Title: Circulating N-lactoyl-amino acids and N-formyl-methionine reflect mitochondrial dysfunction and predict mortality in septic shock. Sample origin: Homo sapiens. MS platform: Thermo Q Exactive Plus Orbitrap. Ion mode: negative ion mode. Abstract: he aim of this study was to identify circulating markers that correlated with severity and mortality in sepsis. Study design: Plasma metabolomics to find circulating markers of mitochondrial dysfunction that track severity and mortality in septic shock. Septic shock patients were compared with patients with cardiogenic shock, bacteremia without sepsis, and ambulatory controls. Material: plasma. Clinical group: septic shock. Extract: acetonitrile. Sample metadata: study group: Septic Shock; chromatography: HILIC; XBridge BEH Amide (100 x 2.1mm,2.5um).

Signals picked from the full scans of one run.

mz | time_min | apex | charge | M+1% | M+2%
122.960 | 5.52 | 1.4e5 | - | - | -
285.086 | 5.52 | 1.1e5 | - | - | -
199.038 | 5.52 | 8.9e4 | - | - | -
134.047 | 5.52 | 5.0e4 | - | - | -
123.020 | 5.52 | 4.6e4 | - | - | -
342.971 | 5.54 | 8.7e5 | - | - | -
319.041 | 5.54 | 8.6e5 | - | - | -
440.948 | 5.54 | 6.9e5 | - | - | -
511.985 | 5.54 | 6.8e5 | - | - | -
316.031 | 5.54 | 6.7e5 | - | - | -
175.012 | 5.54 | 5.3e5 | - | - | -
191.007 | 5.54 | 5.1e5 | - | - | -
92.048 | 5.54 | 4.8e5 | - | - | -
339.961 | 5.54 | 4.6e5 | - | - | -
170.033 | 5.54 | 4.6e5 | - | - | -
577.925 | 5.54 | 4.3e5 | - | - | -
289.002 | 5.54 | 4.3e5 | - | - | -
678.912 | 5.54 | 4.3e5 | - | - | -
93.055 | 5.54 | 4.1e5 | - | - | -
612.972 | 5.54 | 4.0e5 | - | - | -
147.017 | 5.54 | 3.9e5 | - | - | -
157.014 | 5.54 | 3.6e5 | - | - | -
538.924 | 5.54 | 3.2e5 | - | - | -
437.937 | 5.54 | 3.2e5 | - | - | -
169.002 | 5.54 | 3.1e5 | - | - | -
326.939 | 5.54 | 3.1e5 | - | - | -
609.961 | 5.54 | 3.0e5 | - | - | -
156.961 | 5.54 | 3.0e5 | - | - | -
484.938 | 5.54 | 3.0e5 | - | - | -
205.090 | 5.54 | 2.8e5 | - | - | -
223.068 | 5.54 | 2.8e5 | - | - | -
424.916 | 5.54 | 2.5e5 | - | - | -
260.064 | 5.54 | 2.5e5 | - | - | -
187.997 | 5.54 | 2.4e5 | - | - | -
675.902 | 5.54 | 2.3e5 | - | - | -
718.847 | 5.54 | 2.1e5 | - | - | -
579.924 | 5.54 | 1.9e5 | - | - | -
344.969 | 5.54 | 1.9e5 | - | - | -
680.911 | 5.54 | 1.8e5 | - | - | -
285.993 | 5.54 | 1.8e5 | - | - | -
776.889 | 5.54 | 1.8e5 | - | - | -
119.045 | 5.54 | 1.7e5 | - | - | -
375.008 | 5.54 | 1.7e5 | - | - | -
144.006 | 5.54 | 1.7e5 | - | - | -
620.870 | 5.54 | 1.5e5 | - | - | -
522.893 | 5.54 | 1.5e5 | - | - | -
288.984 | 5.54 | 1.5e5 | - | - | -
710.948 | 5.54 | 1.4e5 | - | - | -
89.038 | 5.54 | 1.4e5 | - | - | -
540.923 | 5.54 | 1.2e5 | - | - | -
146.025 | 5.54 | 9.8e4 | - | - | -
156.859 | 5.54 | 9.4e4 | - | - | -
486.956 | 5.54 | 9.0e4 | - | - | -
742.777 | 5.54 | 9.0e4 | - | - | -
715.838 | 5.54 | 8.4e4 | - | - | -
421.907 | 5.54 | 7.7e4 | - | - | -
296.918 | 5.54 | 7.5e4 | - | - | -
170.043 | 5.56 | 3.6e5 | - | - | -
244.994 | 5.56 | 2.5e5 | - | - | -
442.946 | 5.56 | 2.1e5 | - | - | -
190.024 | 5.56 | 1.7e5 | - | - | -
202.080 | 5.56 | 1.7e5 | - | - | -
213.039 | 5.56 | 1.3e5 | - | - | -
323.930 | 5.56 | 1.3e5 | - | - | -
229.085 | 5.56 | 1.3e5 | - | - | -
222.048 | 5.56 | 1.3e5 | - | - | -
386.961 | 5.56 | 9.9e4 | - | - | -
102.020 | 5.56 | 6.5e4 | - | - | -
124.040 | 5.56 | 5.9e4 | - | - | -
260.076 | 5.58 | 7.9e5 | - | - | -
263.094 | 5.58 | 7.4e5 | - | - | -
271.114 | 5.58 | 6.2e5 | - | - | -
219.038 | 5.58 | 3.3e5 | - | - | -
156.970 | 5.58 | 2.6e5 | - | - | -
427.012 | 5.58 | 2.0e5 | - | - | -
211.075 | 5.58 | 1.6e5 | - | - | -
329.035 | 5.58 | 1.5e5 | - | - | -
168.018 | 5.58 | 1.3e5 | - | - | -
582.914 | 5.58 | 8.3e4 | - | - | -
265.043 | 5.58 | 5.9e4 | - | - | -
277.134 | 5.60 | 7.6e5 | - | - | -
221.031 | 5.60 | 2.9e5 | - | - | -
274.124 | 5.60 | 2.3e5 | - | - | -
156.964 | 5.60 | 2.2e5 | - | - | -
268.103 | 5.60 | 2.1e5 | - | - | -
248.000 | 5.60 | 1.3e5 | - | - | -
238.093 | 5.60 | 1.2e5 | - | - | -
266.054 | 5.60 | 1.2e5 | - | - | -
448.846 | 5.60 | 1.2e5 | - | - | -
157.009 | 5.60 | 1.1e5 | - | - | -
244.113 | 5.60 | 1.0e5 | - | - | -
393.883 | 5.60 | 8.3e4 | - | - | -
120.016 | 5.60 | 7.8e4 | - | - | -
95.014 | 5.60 | 7.4e4 | - | - | -
214.023 | 5.60 | 6.9e4 | - | - | -
141.955 | 5.60 | 6.5e4 | - | - | -
546.823 | 5.60 | 5.5e4 | - | - | -
94.005 | 5.60 | 3.8e4 | - | - | -
179.038 | 5.62 | 8.7e5 | - | - | -
116.959 | 5.62 | 3.8e5 | - | - | -
168.078 | 5.62 | 2.6e5 | - | - | -
350.869 | 5.62 | 1.7e5 | - | - | -
265.075 | 5.62 | 1.5e5 | - | - | -
215.015 | 5.62 | 1.1e5 | - | - | -
110.036 | 5.62 | 5.6e4 | - | - | -
143.071 | 5.62 | 4.1e4 | - | - | -
173.093 | 5.64 | 6.5e5 | - | - | -
94.981 | 5.64 | 5.4e5 | - | - | -
252.892 | 5.64 | 3.9e5 | - | - | -
150.023 | 5.64 | 3.5e5 | - | - | -
155.046 | 5.64 | 3.3e5 | - | - | -
105.019 | 5.64 | 2.9e5 | - | - | -
97.041 | 5.64 | 2.7e5 | - | - | -
91.030 | 5.64 | 2.4e5 | - | - | -
196.926 | 5.64 | 1.7e5 | - | - | -
296.882 | 5.64 | 1.3e5 | - | - | -
394.859 | 5.64 | 1.1e5 | - | - | -
254.891 | 5.64 | 1.0e5 | - | - | -
116.046 | 5.64 | 9.7e4 | - | - | -
106.041 | 5.64 | 8.0e4 | - | - | -
97.965 | 5.64 | 7.6e4 | - | - | -
192.957 | 5.64 | 6.4e4 | - | - | -
142.051 | 5.64 | 5.3e4 | - | - | -
166.062 | 5.64 | 5.0e4 | - | - | -
227.104 | 5.64 | 4.3e4 | - | - | -
131.035 | 5.66 | 5.8e5 | - | - | -
199.001 | 5.66 | 5.5e5 | - | - | -
327.152 | 5.66 | 4.6e5 | - | - | -
212.160 | 5.66 | 4.3e5 | - | - | -
236.861 | 5.66 | 3.8e5 | - | - | -
318.096 | 5.66 | 3.2e5 | - | - | -
160.949 | 5.66 | 3.1e5 | - | - | -
203.104 | 5.66 | 2.4e5 | - | - | -
95.986 | 5.66 | 1.5e5 | - | - | -
72.970 | 5.66 | 1.0e5 | - | - | -
72.009 | 5.68 | 8.9e5 | - | - | -
218.007 | 5.68 | 6.9e5 | - | - | -
72.993 | 5.68 | 1.7e5 | - | - | -
103.004 | 5.68 | 9.5e4 | - | - | -
196.983 | 5.70 | 7.7e5 | - | - | -
141.071 | 5.72 | 8.7e5 | - | - | -
255.056 | 5.72 | 5.8e5 | - | - | -
426.961 | 5.72 | 5.1e5 | - | - | -
500.977 | 5.72 | 4.7e5 | - | - | -
442.992 | 5.73 | 9.1e5 | - | - | -
813.015 | 5.73 | 5.6e5 | - | - | -
508.964 | 5.73 | 5.2e5 | - | - | -
171.027 | 5.73 | 4.6e5 | - | - | -
664.983 | 5.73 | 4.2e5 | - | - | -
569.005 | 5.73 | 3.2e5 | - | - | -
501.065 | 5.73 | 2.7e5 | - | - | -
222.908 | 5.73 | 2.6e5 | - | - | -
836.975 | 5.73 | 2.6e5 | - | - | -
174.037 | 5.73 | 2.4e5 | - | - | -
257.063 | 5.73 | 2.3e5 | - | - | -
651.011 | 5.73 | 1.9e5 | - | - | -
118.969 | 5.73 | 1.9e5 | - | - | -
141.936 | 5.73 | 1.7e5 | - | - | -
918.979 | 5.75 | 2.7e5 | - | - | -
416.052 | 5.75 | 2.4e5 | - | - | -
140.107 | 5.75 | 2.4e5 | - | - | -
374.015 | 5.75 | 1.7e5 | - | - | -
140.996 | 5.77 | 8.9e5 | - | - | -
566.043 | 5.77 | 7.9e5 | - | - | -
116.972 | 5.77 | 7.1e5 | - | - | -
648.046 | 5.77 | 6.0e5 | - | - | -
305.000 | 5.77 | 5.3e5 | - | - | -
469.057 | 5.77 | 4.9e5 | - | - | -
732.055 | 5.77 | 4.4e5 | - | - | -
97.027 | 5.77 | 3.7e5 | - | - | -
305.051 | 5.77 | 3.7e5 | - | - | -
730.049 | 5.77 | 3.6e5 | - | - | -
362.033 | 5.77 | 3.2e5 | - | - | -
362.981 | 5.77 | 3.0e5 | - | - | -
698.499 | 5.79 | 4.1e5 | - | - | -
113.993 | 5.79 | 3.0e5 | - | - | -
371.014 | 5.79 | 2.7e5 | - | - | -
265.017 | 5.79 | 2.6e5 | - | - | -
289.011 | 5.79 | 2.5e5 | - | - | -
701.023 | 5.79 | 2.0e5 | - | - | -
79.450 | 5.79 | 1.9e5 | - | - | -
226.027 | 5.79 | 1.5e5 | - | - | -
510.025 | 5.81 | 8.4e5 | - | - | -
961.046 | 5.81 | 8.4e5 | 1 | 31 | -
127.997 | 5.81 | 7.5e5 | - | - | -
469.064 | 5.81 | 5.9e5 | - | - | -
469.001 | 5.81 | 4.3e5 | - | - | -
891.023 | 5.81 | 4.3e5 | - | - | -
387.060 | 5.81 | 4.3e5 | - | - | -
686.017 | 5.81 | 3.9e5 | - | - | -
650.013 | 5.81 | 3.7e5 | - | - | -
914.984 | 5.81 | 3.4e5 | - | - | -
96.759 | 5.81 | 3.1e5 | - | - | -
616.019 | 5.81 | 3.1e5 | - | - | -
659.001 | 5.81 | 2.9e5 | - | - | -
897.507 | 5.81 | 2.6e5 | - | - | -
70.339 | 5.81 | 2.0e5 | - | - | -
73.002 | 5.81 | 2.0e5 | - | - | -
88.563 | 5.81 | 1.8e5 | - | - | -
82.114 | 5.81 | 1.7e5 | - | - | -
71.156 | 5.81 | 1.2e5 | - | - | -
70.340 | 5.83 | 9.1e5 | - | - | -
727.019 | 5.83 | 8.6e5 | - | - | -
387.005 | 5.83 | 8.5e5 | - | - | -
537.016 | 5.83 | 6.2e5 | - | - | -
904.008 | 5.83 | 6.2e5 | - | - | -
468.995 | 5.83 | 6.1e5 | - | - | -
768.020 | 5.83 | 5.7e5 | - | - | -
79.451 | 5.83 | 4.5e5 | - | - | -
308.031 | 5.83 | 4.4e5 | - | - | -
97.027 | 5.83 | 3.8e5 | - | - | -
944.005 | 5.83 | 3.5e5 | - | - | -
862.504 | 5.83 | 2.9e5 | - | - | -
932.025 | 5.83 | 2.9e5 | - | - | -
623.982 | 5.83 | 2.3e5 | - | - | -
891.527 | 5.83 | 2.3e5 | - | - | -
903.507 | 5.83 | 2.3e5 | - | - | -
117.259 | 5.83 | 2.3e5 | - | - | -
635.991 | 5.83 | 2.3e5 | - | - | -
280.979 | 5.83 | 2.2e5 | - | - | -
756.040 | 5.83 | 2.2e5 | - | - | -
838.543 | 5.83 | 2.1e5 | - | - | -
862.002 | 5.85 | 7.4e5 | - | - | -
850.023 | 5.85 | 4.3e5 | - | - | -
345.026 | 5.85 | 2.2e5 | - | - | -
142.022 | 5.87 | 7.8e5 | - | - | -
135.030 | 5.87 | 5.4e5 | - | - | -
292.011 | 5.87 | 1.9e5 | - | - | -
209.004 | 5.89 | 9.2e5 | - | - | -
141.041 | 5.89 | 5.9e5 | - | - | -
920.045 | 5.89 | 3.8e5 | - | - | -
780.502 | 5.89 | 3.1e5 | - | - | -
927.969 | 5.89 | 2.4e5 | - | - | -
304.963 | 5.89 | 2.4e5 | - | - | -
879.545 | 5.89 | 2.2e5 | - | - | -
140.897 | 5.89 | 2.1e5 | - | - | -
222.982 | 5.89 | 2.1e5 | - | - | -
715.072 | 5.89 | 1.7e5 | - | - | -
413.053 | 5.91 | 8.6e5 | - | - | -
331.050 | 5.91 | 8.6e5 | - | - | -
210.049 | 5.91 | 7.4e5 | - | - | -
128.035 | 5.91 | 6.7e5 | - | - | -
801.086 | 5.91 | 4.7e5 | - | - | -
577.059 | 5.91 | 4.7e5 | - | - | -
304.994 | 5.91 | 2.6e5 | - | - | -
140.009 | 5.91 | 2.1e5 | - | - | -
140.984 | 5.91 | 2.0e5 | - | - | -
495.056 | 5.93 | 5.9e5 | - | - | -
743.045 | 5.93 | 4.4e5 | - | - | -
850.525 | 5.93 | 2.4e5 | - | - | -
185.043 | 5.93 | 1.9e5 | - | - | -
258.047 | 5.94 | 3.6e5 | - | - | -
340.050 | 5.94 | 2.9e5 | - | - | -
108.007 | 5.94 | 2.7e5 | - | - | -
422.053 | 5.94 | 2.5e5 | - | - | -
141.000 | 5.96 | 7.8e5 | - | - | -
125.993 | 5.96 | 1.4e5 | - | - | -
268.042 | 5.98 | 5.9e5 | - | - | -
432.047 | 5.98 | 5.7e5 | - | - | -
599.064 | 5.98 | 4.3e5 | - | - | -
172.033 | 5.98 | 3.6e5 | - | - | -
681.067 | 5.98 | 2.2e5 | - | - | -
400.071 | 5.98 | 1.7e5 | - | - | -
208.020 | 5.98 | 1.5e5 | - | - | -
142.022 | 6.00 | 8.1e5 | - | - | -
517.060 | 6.00 | 7.7e5 | - | - | -
350.045 | 6.00 | 6.5e5 | - | - | -
377.055 | 6.00 | 4.3e5 | - | - | -
293.034 | 6.00 | 2.5e5 | - | - | -
459.058 | 6.00 | 2.1e5 | - | - | -
126.017 | 6.00 | 1.9e5 | - | - | -
141.042 | 6.02 | 6.0e5 | - | - | -
295.052 | 6.02 | 4.7e5 | - | - | -
512.987 | 6.02 | 2.3e5 | - | - | -
113.036 | 6.02 | 2.2e5 | - | - | -
565.969 | 6.02 | 2.1e5 | - | - | -
114.020 | 6.02 | 1.8e5 | - | - | -
141.934 | 6.04 | 6.4e5 | - | - | -
140.107 | 6.04 | 6.2e5 | - | - | -
144.024 | 6.04 | 4.7e5 | - | - | -
688.973 | 6.04 | 3.7e5 | - | - | -
305.202 | 6.04 | 2.9e5 | - | - | -
305.083 | 6.04 | 1.9e5 | - | - | -
412.991 | 6.04 | 1.2e5 | - | - | -
72.009 | 6.04 | 1.1e5 | - | - | -
215.067 | 6.06 | 9.3e5 | - | - | -
237.049 | 6.06 | 8.3e5 | - | - | -
193.035 | 6.06 | 5.4e5 | - | - | -
304.846 | 6.06 | 2.5e5 | - | - | -
897.944 | 6.06 | 2.1e5 | - | - | -
802.953 | 6.06 | 2.1e5 | - | - | -
494.995 | 6.06 | 2.0e5 | - | - | -
328.000 | 6.08 | 2.3e5 | - | - | -
96.009 | 6.08 | 1.4e5 | - | - | -
354.016 | 6.08 | 1.3e5 | - | - | -
141.040 | 6.10 | 8.1e5 | - | - | -
338.094 | 6.10 | 7.1e5 | - | - | -
100.010 | 6.10 | 4.5e5 | - | - | -
118.041 | 6.10 | 1.9e5 | - | - | -
722.460 | 6.10 | 1.8e5 | - | - | -
442.993 | 6.10 | 1.5e5 | - | - | -
420.097 | 6.12 | 4.9e5 | - | - | -
81.991 | 6.12 | 4.0e5 | - | - | -
639.955 | 6.12 | 2.3e5 | - | - | -
128.035 | 6.12 | 2.1e5 | - | - | -
504.971 | 6.12 | 1.9e5 | - | - | -
182.013 | 6.14 | 9.3e5 | - | - | -
128.005 | 6.14 | 2.8e5 | - | - | -
286.973 | 6.14 | 2.6e5 | - | - | -
73.002 | 6.14 | 1.9e5 | - | - | -
768.020 | 6.16 | 6.8e5 | - | - | -
647.971 | 6.16 | 5.0e5 | - | - | -
885.963 | 6.16 | 3.4e5 | - | - | -
673.028 | 6.16 | 2.7e5 | - | - | -
676.992 | 6.16 | 2.0e5 | - | - | -
985.008 | 6.17 | 9.3e5 | 1 | 26 | -
493.994 | 6.17 | 7.3e5 | - | - | -
680.957 | 6.17 | 6.8e5 | - | - | -
657.498 | 6.17 | 6.1e5 | - | - | -
411.991 | 6.17 | 6.1e5 | - | - | -
751.481 | 6.17 | 5.0e5 | - | - | -
803.960 | 6.17 | 5.0e5 | - | - | -
721.958 | 6.17 | 4.8e5 | - | - | -
860.995 | 6.17 | 4.7e5 | - | - | -
710.480 | 6.17 | 4.4e5 | - | - | -
79.451 | 6.17 | 4.3e5 | - | - | -
619.020 | 6.17 | 3.8e5 | - | - | -
305.201 | 6.17 | 3.3e5 | - | - | -
553.988 | 6.17 | 3.2e5 | - | - | -
554.040 | 6.17 | 2.9e5 | - | - | -
126.006 | 6.17 | 2.8e5 | - | - | -
884.956 | 6.17 | 2.6e5 | - | - | -
920.547 | 6.17 | 2.1e5 | - | - | -
362.981 | 6.17 | 1.8e5 | - | - | -
696.989 | 6.19 | 9.1e5 | - | - | -
532.983 | 6.19 | 7.3e5 | - | - | -
832.983 | 6.19 | 5.5e5 | 2 | 56 | -
616.496 | 6.19 | 5.3e5 | - | - | -
533.992 | 6.19 | 5.0e5 | - | - | -
686.017 | 6.19 | 5.0e5 | - | - | -
76.257 | 6.19 | 4.5e5 | - | - | -
891.024 | 6.19 | 4.4e5 | - | - | -
386.993 | 6.19 | 3.8e5 | - | - | -
669.479 | 6.19 | 3.7e5 | - | - | -
944.004 | 6.19 | 3.5e5 | - | - | -
821.503 | 6.19 | 3.4e5 | - | - | -
223.038 | 6.19 | 3.2e5 | - | - | -
223.132 | 6.19 | 3.0e5 | - | - | -
587.475 | 6.19 | 2.2e5 | - | - | -
756.039 | 6.19 | 2.2e5 | - | - | -
245.997 | 6.19 | 1.6e5 | - | - | -
850.023 | 6.21 | 6.2e5 | - | - | -
914.985 | 6.21 | 4.5e5 | - | - | -
106.986 | 6.21 | 4.2e5 | - | - | -
183.013 | 6.21 | 3.4e5 | - | - | -
628.477 | 6.21 | 3.1e5 | - | - | -
955.986 | 6.21 | 2.5e5 | - | - | -
903.506 | 6.21 | 2.5e5 | - | - | -
124.998 | 6.21 | 2.2e5 | - | - | -
804.463 | 6.21 | 2.1e5 | - | - | -
70.340 | 6.23 | 8.8e5 | - | - | -
586.974 | 6.23 | 8.4e5 | - | - | -
223.029 | 6.23 | 8.4e5 | - | - | -
778.992 | 6.23 | 7.8e5 | - | - | -
534.016 | 6.23 | 6.5e5 | - | - | -
739.501 | 6.23 | 6.2e5 | - | - | -
873.984 | 6.23 | 6.1e5 | - | - | -
809.021 | 6.23 | 5.4e5 | 2 | 70 | -
862.002 | 6.23 | 5.0e5 | - | - | -
390.034 | 6.23 | 4.6e5 | - | - | -
635.991 | 6.23 | 3.8e5 | - | - | -
511.026 | 6.23 | 2.8e5 | - | - | -
645.016 | 6.23 | 2.6e5 | - | - | -
155.032 | 6.25 | 5.8e5 | - | - | -
606.971 | 6.25 | 4.5e5 | - | - | -
553.013 | 6.25 | 4.5e5 | - | - | -
545.973 | 6.25 | 4.4e5 | - | - | -
598.954 | 6.25 | 4.0e5 | - | - | -
141.936 | 6.25 | 4.0e5 | - | - | -
729.975 | 6.25 | 3.5e5 | - | - | -
938.947 | 6.25 | 3.1e5 | - | - | -
226.027 | 6.25 | 2.1e5 | - | - | -
91.030 | 6.25 | 2.1e5 | - | - | -
590.967 | 6.25 | 1.6e5 | - | - | -
450.980 | 6.27 | 6.7e5 | - | - | -
368.976 | 6.27 | 6.0e5 | - | - | -
71.014 | 6.27 | 1.4e5 | - | - | -
161.045 | 6.29 | 9.0e5 | - | - | -
131.046 | 6.29 | 7.5e5 | - | - | -
222.062 | 6.29 | 7.5e5 | - | - | -
104.035 | 6.29 | 7.4e5 | - | - | -
204.970 | 6.29 | 7.3e5 | - | - | -
286.974 | 6.29 | 6.8e5 | - | - | -
164.978 | 6.29 | 3.8e5 | - | - | -
225.061 | 6.29 | 2.5e5 | - | - | -
270.942 | 6.29 | 2.3e5 | - | - | -
434.948 | 6.29 | 1.6e5 | - | - | -
80.012 | 6.29 | 1.5e5 | - | - | -
113.024 | 6.29 | 1.3e5 | - | - | -
111.020 | 6.29 | 1.1e5 | - | - | -
